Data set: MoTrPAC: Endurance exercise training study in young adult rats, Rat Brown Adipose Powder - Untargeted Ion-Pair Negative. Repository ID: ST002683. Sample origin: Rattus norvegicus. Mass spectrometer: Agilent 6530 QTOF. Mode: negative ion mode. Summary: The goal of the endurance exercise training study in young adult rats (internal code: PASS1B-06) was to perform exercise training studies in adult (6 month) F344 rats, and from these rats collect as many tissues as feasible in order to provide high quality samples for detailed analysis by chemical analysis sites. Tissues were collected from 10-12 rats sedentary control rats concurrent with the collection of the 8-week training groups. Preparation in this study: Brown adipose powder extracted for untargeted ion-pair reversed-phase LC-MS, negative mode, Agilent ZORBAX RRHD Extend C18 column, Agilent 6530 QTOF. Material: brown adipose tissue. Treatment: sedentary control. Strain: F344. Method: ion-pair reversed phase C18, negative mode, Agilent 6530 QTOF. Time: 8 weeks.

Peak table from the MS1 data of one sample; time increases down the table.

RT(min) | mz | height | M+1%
4.47 | 373.026 | 4.4e3 | -
4.47 | 229.998 | 4.2e3 | -
4.47 | 124.015 | 3.6e3 | -
4.49 | 266.946 | 1.4e4 | -
4.49 | 282.941 | 5.0e3 | -
4.49 | 282.960 | 3.6e3 | -
4.49 | 355.975 | 2.7e3 | -
4.50 | 166.013 | 2.8e3 | -
4.50 | 300.953 | 2.8e3 | -
4.50 | 466.984 | 2.5e3 | -
4.52 | 300.952 | 2.9e3 | -
4.54 | 197.032 | 1.2e4 | 11
4.55 | 341.002 | 2.7e3 | -
4.57 | 465.061 | 3.1e3 | 34
4.59 | 529.926 | 3.3e3 | -
4.60 | 429.949 | 3.4e3 | -
4.60 | 381.009 | 2.7e3 | -
4.60 | 1037.931 | 2.7e3 | 44
4.62 | 217.003 | 1.2e4 | 12
4.62 | 474.968 | 3.1e3 | -
4.62 | 516.957 | 2.7e3 | -
4.64 | 234.976 | 1.1e4 | -
4.64 | 299.006 | 5.0e3 | -
4.64 | 267.937 | 4.4e3 | -
4.65 | 480.984 | 3.0e3 | -
4.67 | 158.939 | 1.3e4 | -
4.69 | 322.061 | 1.2e4 | -
4.69 | 404.064 | 6.0e3 | -
4.69 | 498.021 | 3.5e3 | -
4.69 | 504.039 | 3.4e3 | -
4.69 | 199.851 | 2.6e3 | -
4.69 | 512.986 | 2.5e3 | -
4.70 | 246.075 | 1.1e4 | 20
4.70 | 99.926 | 4.4e3 | -
4.70 | 280.014 | 3.7e3 | -
4.70 | 297.010 | 3.3e3 | -
4.70 | 334.921 | 3.1e3 | -
4.70 | 293.035 | 3.1e3 | -
4.70 | 470.976 | 2.9e3 | -
4.70 | 303.990 | 2.8e3 | -
4.70 | 377.938 | 2.7e3 | -
4.70 | 436.151 | 2.5e3 | -
4.72 | 532.177 | 1.3e4 | 34
4.72 | 547.141 | 1.2e4 | -
4.72 | 550.149 | 1.2e4 | 37
4.72 | 445.091 | 1.0e4 | 30
4.72 | 340.034 | 8.4e3 | 22
4.72 | 548.146 | 7.1e3 | -
4.72 | 712.221 | 7.0e3 | 49
4.72 | 524.087 | 5.9e3 | 55
4.72 | 527.094 | 5.7e3 | 48
4.72 | 173.962 | 5.2e3 | -
4.72 | 451.113 | 5.2e3 | -
4.72 | 607.162 | 5.1e3 | -
4.72 | 614.178 | 5.0e3 | 39
4.72 | 719.238 | 4.9e3 | 45
4.72 | 478.051 | 4.7e3 | 49
4.72 | 433.136 | 4.4e3 | -
4.72 | 360.163 | 4.4e3 | -
4.72 | 482.995 | 4.3e3 | 50
4.72 | 103.921 | 3.9e3 | -
4.72 | 173.102 | 3.9e3 | -
4.72 | 279.020 | 3.7e3 | -
4.72 | 630.149 | 3.6e3 | -
4.72 | 501.024 | 3.6e3 | -
4.72 | 485.035 | 3.5e3 | -
4.72 | 402.068 | 3.5e3 | -
4.72 | 737.210 | 3.4e3 | 50
4.72 | 509.028 | 3.1e3 | -
4.72 | 147.045 | 2.9e3 | -
4.72 | 538.073 | 2.9e3 | -
4.72 | 263.996 | 2.9e3 | -
4.72 | 559.179 | 2.6e3 | -
4.72 | 505.003 | 2.6e3 | -
4.72 | 440.087 | 2.6e3 | -
4.72 | 690.069 | 2.5e3 | -
4.74 | 427.118 | 1.2e4 | 26
4.74 | 502.104 | 7.0e3 | 31
4.74 | 538.193 | 5.2e3 | -
4.74 | 629.144 | 5.1e3 | -
4.74 | 503.007 | 5.1e3 | -
4.74 | 419.030 | 5.0e3 | 28
4.74 | 372.992 | 5.0e3 | -
4.74 | 632.152 | 4.9e3 | 44
4.74 | 398.094 | 4.3e3 | -
4.74 | 603.081 | 3.1e3 | -
4.74 | 708.135 | 3.0e3 | -
4.74 | 556.170 | 3.0e3 | -
4.74 | 687.068 | 2.6e3 | -
4.75 | 509.122 | 6.3e3 | 32
4.75 | 422.037 | 5.6e3 | -
4.75 | 394.943 | 5.3e3 | -
4.75 | 609.099 | 3.3e3 | -
4.75 | 295.015 | 3.0e3 | -
4.75 | 424.034 | 2.5e3 | 41
4.77 | 337.928 | 3.6e3 | -
4.77 | 117.929 | 3.5e3 | -
4.77 | 585.011 | 3.0e3 | -
4.77 | 328.078 | 2.8e3 | -
4.77 | 124.008 | 2.5e3 | -
4.79 | 216.854 | 3.5e3 | -
4.79 | 552.980 | 2.6e3 | -
4.84 | 374.993 | 3.4e3 | -
4.90 | 236.972 | 4.7e3 | -
4.90 | 707.170 | 2.5e3 | -
4.95 | 449.918 | 2.5e3 | -
4.97 | 652.179 | 4.3e3 | 40
4.97 | 620.138 | 3.4e3 | -
4.97 | 368.924 | 2.6e3 | -
4.99 | 447.922 | 5.4e3 | -
4.99 | 1013.155 | 4.5e3 | 49
4.99 | 627.018 | 4.1e3 | 46
4.99 | 410.939 | 4.1e3 | -
4.99 | 367.916 | 4.0e3 | -
4.99 | 600.033 | 2.7e3 | -
5.00 | 997.189 | 1.2e4 | 38
5.00 | 365.919 | 9.9e3 | -
5.00 | 645.090 | 8.5e3 | 26
5.00 | 1075.133 | 5.2e3 | 45
5.00 | 585.072 | 3.9e3 | -
5.00 | 601.040 | 3.6e3 | 22
5.00 | 619.051 | 3.1e3 | 43
5.02 | 383.115 | 8.0e3 | 23
5.02 | 603.041 | 6.3e3 | 34
5.02 | 251.974 | 3.3e3 | -
5.02 | 871.223 | 3.0e3 | 38
5.02 | 731.155 | 2.7e3 | 75
5.02 | 657.946 | 2.5e3 | -
5.04 | 660.054 | 6.9e3 | 26
5.04 | 533.106 | 3.0e3 | -
5.04 | 412.934 | 3.0e3 | -
5.05 | 211.959 | 2.7e3 | -
5.07 | 118.926 | 4.3e3 | -
5.09 | 347.946 | 5.1e3 | -
5.09 | 392.965 | 3.9e3 | -
5.09 | 434.952 | 2.9e3 | -
5.10 | 299.006 | 4.8e3 | -
5.12 | 130.944 | 7.2e3 | -
5.12 | 141.017 | 6.2e3 | -
5.12 | 529.926 | 3.9e3 | -
5.12 | 398.982 | 3.9e3 | -
5.14 | 429.950 | 3.8e3 | -
5.14 | 474.969 | 2.9e3 | -
5.14 | 455.995 | 2.7e3 | -
5.14 | 435.966 | 2.5e3 | -
5.17 | 480.992 | 3.3e3 | -
5.17 | 232.870 | 2.5e3 | -
5.20 | 447.061 | 8.4e3 | 31
5.20 | 525.005 | 7.5e3 | 35
5.20 | 463.026 | 4.7e3 | 34
5.20 | 851.169 | 3.1e3 | 51
5.20 | 469.042 | 2.9e3 | -
5.20 | 477.989 | 2.7e3 | -
5.22 | 374.029 | 2.5e3 | -
5.24 | 274.105 | 8.3e3 | -
5.25 | 871.140 | 3.6e3 | 56
5.27 | 316.979 | 4.0e3 | -
5.30 | 549.037 | 3.1e3 | -
5.32 | 467.035 | 1.4e4 | 18
5.32 | 249.978 | 8.8e3 | -
5.32 | 195.052 | 7.6e3 | -
5.32 | 543.021 | 7.3e3 | 22
5.32 | 913.096 | 6.4e3 | 31
5.32 | 560.994 | 3.6e3 | -
5.32 | 449.920 | 3.3e3 | -
5.32 | 944.025 | 3.3e3 | 53
5.32 | 991.038 | 2.9e3 | 48
5.32 | 462.925 | 2.8e3 | -
5.32 | 310.993 | 2.5e3 | -
5.34 | 544.979 | 1.4e4 | 29
5.34 | 557.986 | 7.0e3 | 43
5.34 | 189.957 | 4.8e3 | -
5.34 | 579.968 | 3.2e3 | -
5.34 | 625.024 | 2.5e3 | -
5.34 | 929.062 | 2.5e3 | -
5.35 | 504.936 | 3.2e3 | -
5.35 | 566.960 | 2.7e3 | -
5.37 | 679.194 | 7.6e3 | 29
5.37 | 267.935 | 6.1e3 | 20
5.39 | 779.119 | 6.2e3 | -
5.39 | 491.049 | 3.8e3 | -
5.39 | 374.992 | 3.6e3 | -
5.39 | 801.101 | 2.8e3 | -
5.40 | 432.983 | 7.7e3 | -
5.40 | 415.062 | 4.9e3 | -
5.40 | 667.125 | 3.3e3 | -
5.42 | 640.138 | 5.5e3 | -
5.44 | 250.971 | 4.5e3 | -
5.44 | 258.038 | 3.9e3 | -
5.44 | 332.975 | 2.7e3 | -
5.45 | 293.048 | 9.1e3 | -
5.45 | 326.987 | 6.6e3 | -
5.45 | 323.979 | 6.4e3 | -
5.45 | 217.030 | 2.9e3 | -
5.45 | 421.946 | 2.8e3 | -
5.45 | 329.968 | 2.8e3 | -
5.45 | 328.981 | 2.7e3 | -
5.45 | 335.980 | 2.6e3 | -
5.45 | 451.039 | 2.6e3 | -
5.47 | 241.012 | 9.0e3 | -
5.47 | 247.964 | 5.8e3 | -
5.47 | 345.960 | 5.4e3 | -
5.47 | 369.035 | 4.2e3 | -
5.47 | 399.031 | 3.3e3 | -
5.47 | 427.958 | 2.8e3 | -
5.48 | 293.019 | 4.8e3 | -
5.48 | 549.125 | 4.2e3 | -
5.48 | 429.956 | 3.4e3 | -
5.48 | 283.929 | 2.8e3 | -
5.48 | 427.964 | 2.7e3 | -
5.52 | 267.073 | 3.8e3 | -
5.53 | 431.054 | 7.0e3 | -
5.53 | 841.247 | 5.7e3 | -
5.55 | 541.118 | 6.9e3 | 20
5.55 | 467.975 | 5.3e3 | 38
5.55 | 461.987 | 5.1e3 | -
5.55 | 412.955 | 3.0e3 | -
5.55 | 272.055 | 2.5e3 | -
5.57 | 355.042 | 1.3e4 | 15
5.57 | 445.992 | 1.2e4 | -
5.57 | 388.980 | 9.6e3 | -
5.57 | 385.971 | 8.2e3 | -
5.57 | 371.008 | 7.0e3 | -
5.57 | 386.980 | 6.8e3 | -
5.57 | 645.053 | 6.2e3 | -
5.57 | 431.027 | 5.3e3 | -
5.57 | 403.982 | 5.3e3 | -
5.57 | 390.975 | 5.0e3 | -
5.57 | 859.077 | 4.4e3 | -
5.57 | 102.976 | 4.3e3 | -
5.57 | 603.004 | 4.3e3 | -
5.57 | 865.095 | 3.9e3 | -
5.57 | 621.978 | 3.7e3 | 54
5.57 | 668.991 | 3.3e3 | 45
5.57 | 453.009 | 3.2e3 | -
5.57 | 1139.140 | 3.1e3 | -
5.57 | 263.993 | 3.0e3 | -
5.57 | 651.069 | 2.8e3 | -
5.58 | 414.038 | 7.9e3 | -
5.58 | 241.083 | 6.5e3 | -
5.58 | 362.292 | 3.8e3 | -
5.58 | 355.961 | 3.3e3 | -
5.58 | 473.002 | 3.3e3 | -
5.58 | 363.920 | 2.6e3 | -
5.60 | 517.977 | 1.2e4 | 26
5.60 | 465.066 | 1.1e4 | 21
5.60 | 132.924 | 6.3e3 | -
5.60 | 499.966 | 4.0e3 | -
5.60 | 415.099 | 3.4e3 | -
5.60 | 521.955 | 3.2e3 | -
5.60 | 477.916 | 2.6e3 | -
5.62 | 640.141 | 1.2e4 | 29
5.62 | 303.953 | 1.0e4 | -
5.62 | 363.974 | 9.8e3 | 20
5.62 | 469.036 | 6.9e3 | 17
5.62 | 317.969 | 4.0e3 | -
5.62 | 115.921 | 3.4e3 | -
5.62 | 433.964 | 3.1e3 | -
5.62 | 288.951 | 3.1e3 | -
5.62 | 202.930 | 2.8e3 | -
5.62 | 100.934 | 2.7e3 | -
5.62 | 842.251 | 2.6e3 | -
5.63 | 449.974 | 1.2e4 | -
5.63 | 595.936 | 6.8e3 | -
5.63 | 402.947 | 5.9e3 | -
5.63 | 342.924 | 5.0e3 | -
5.63 | 384.974 | 4.9e3 | -
5.63 | 444.993 | 4.0e3 | -
5.63 | 146.046 | 3.2e3 | -
5.63 | 273.943 | 2.9e3 | -
5.65 | 369.007 | 1.0e4 | 18
5.65 | 124.989 | 3.9e3 | -
5.65 | 327.057 | 3.7e3 | -
5.65 | 251.017 | 3.5e3 | -
5.65 | 498.969 | 2.7e3 | -
5.65 | 598.948 | 2.6e3 | -
5.67 | 145.015 | 9.8e3 | 11
5.67 | 111.009 | 9.3e3 | -
5.67 | 85.030 | 5.6e3 | -
5.67 | 161.010 | 4.8e3 | -
5.67 | 287.005 | 4.7e3 | -
5.67 | 71.014 | 3.8e3 | -
5.67 | 239.034 | 3.7e3 | -
5.67 | 73.030 | 2.9e3 | -
5.68 | 324.094 | 1.4e4 | 16
5.68 | 89.025 | 1.0e4 | -
5.68 | 117.020 | 1.0e4 | -
5.68 | 381.032 | 6.9e3 | -
5.68 | 447.016 | 3.6e3 | -
5.68 | 83.014 | 3.5e3 | -
5.68 | 551.023 | 3.3e3 | 30
5.70 | 115.004 | 9.0e3 | -
5.70 | 630.897 | 3.7e3 | 28
5.72 | 351.057 | 6.5e3 | -
5.72 | 401.953 | 5.5e3 | -
5.72 | 373.038 | 4.2e3 | -
5.72 | 367.051 | 2.5e3 | -
5.73 | 1087.326 | 6.9e3 | 41
5.73 | 266.090 | 6.7e3 | -
5.73 | 419.962 | 4.4e3 | -
5.75 | 399.938 | 1.3e4 | 22
5.75 | 326.111 | 1.3e4 | 18
5.75 | 380.030 | 5.2e3 | -
5.75 | 304.960 | 4.6e3 | -
5.75 | 647.136 | 4.3e3 | -
5.77 | 596.943 | 1.1e4 | 31
5.77 | 422.927 | 1.0e4 | 19
5.77 | 286.950 | 9.4e3 | 21
5.77 | 645.122 | 7.6e3 | 29
5.77 | 371.023 | 7.1e3 | -
5.77 | 628.884 | 6.6e3 | -
5.77 | 308.988 | 5.5e3 | -
5.77 | 493.018 | 4.2e3 | 29
5.77 | 531.127 | 3.7e3 | 32
5.77 | 511.028 | 3.5e3 | -
5.77 | 546.878 | 3.3e3 | -
5.78 | 471.105 | 6.2e3 | -
5.78 | 444.940 | 4.9e3 | -
5.78 | 390.967 | 3.8e3 | -
5.78 | 431.963 | 3.1e3 | -
5.78 | 532.896 | 3.0e3 | -
5.78 | 526.942 | 2.5e3 | -
5.80 | 232.976 | 8.3e3 | -
5.80 | 368.953 | 5.4e3 | -
5.80 | 343.092 | 3.9e3 | -
5.80 | 451.012 | 3.7e3 | -
5.80 | 270.979 | 2.6e3 | -
5.80 | 412.033 | 2.5e3 | -
5.82 | 306.083 | 1.1e4 | 13
5.82 | 217.004 | 4.3e3 | -
5.85 | 498.111 | 5.0e3 | -
5.85 | 516.122 | 3.6e3 | -
5.85 | 373.959 | 3.4e3 | -
5.85 | 281.028 | 2.7e3 | -
5.87 | 423.041 | 6.0e3 | -
5.87 | 391.970 | 5.1e3 | -
5.87 | 223.047 | 4.6e3 | -
5.87 | 592.226 | 4.4e3 | -
5.87 | 291.990 | 3.7e3 | -
5.87 | 453.971 | 3.7e3 | 29
5.87 | 303.954 | 3.6e3 | -
5.87 | 405.030 | 3.5e3 | -
5.87 | 367.053 | 3.3e3 | -
5.87 | 343.029 | 3.0e3 | -
5.87 | 363.975 | 2.6e3 | -
5.87 | 103.921 | 2.6e3 | -
5.87 | 321.964 | 2.5e3 | -
5.88 | 57.036 | 9.8e3 | -
5.88 | 441.050 | 4.2e3 | -
5.88 | 385.062 | 3.4e3 | -
5.88 | 415.073 | 3.0e3 | -
5.90 | 383.048 | 1.4e4 | 17
5.90 | 437.071 | 1.4e4 | -
5.90 | 518.137 | 7.3e3 | -
5.90 | 102.977 | 5.6e3 | -
5.90 | 617.205 | 4.3e3 | -
5.90 | 469.091 | 2.8e3 | -
5.90 | 591.179 | 2.7e3 | -
5.92 | 419.069 | 1.0e4 | 25
5.92 | 455.082 | 7.6e3 | -
5.92 | 483.980 | 4.4e3 | -
5.93 | 343.022 | 1.3e4 | -
5.93 | 787.839 | 1.3e4 | -
5.93 | 465.970 | 1.1e4 | -
5.93 | 966.001 | 8.2e3 | -
5.93 | 447.960 | 6.2e3 | 24
5.93 | 560.958 | 5.6e3 | -
5.93 | 759.725 | 5.3e3 | -
5.93 | 1079.940 | 5.3e3 | -
5.93 | 396.002 | 5.1e3 | -
5.93 | 163.026 | 4.8e3 | -
5.93 | 365.004 | 3.3e3 | -
5.93 | 429.059 | 3.1e3 | -
5.93 | 674.899 | 3.0e3 | -
5.93 | 989.277 | 3.0e3 | 41
5.95 | 316.036 | 1.4e4 | -
5.95 | 443.813 | 1.3e4 | -
5.95 | 582.069 | 1.3e4 | -
5.95 | 888.631 | 9.2e3 | -
5.95 | 722.989 | 8.2e3 | 18
5.95 | 680.046 | 8.0e3 | 19
5.95 | 560.142 | 7.4e3 | 24
5.95 | 444.821 | 6.8e3 | -
5.95 | 288.998 | 5.8e3 | -
5.95 | 790.655 | 5.2e3 | -
5.95 | 346.844 | 4.8e3 | -
5.95 | 737.743 | 4.5e3 | -
5.95 | 446.822 | 4.3e3 | -
5.95 | 772.874 | 3.5e3 | -
5.95 | 637.771 | 3.3e3 | -
5.95 | 857.701 | 3.3e3 | -
5.95 | 544.799 | 3.2e3 | -
5.95 | 307.009 | 3.2e3 | -
5.95 | 635.772 | 2.5e3 | -
5.97 | 101.026 | 9.5e3 | -
5.97 | 586.855 | 7.1e3 | -
5.97 | 242.035 | 5.7e3 | -
5.97 | 716.138 | 4.7e3 | -
5.97 | 119.036 | 4.6e3 | -
5.97 | 820.966 | 4.6e3 | -
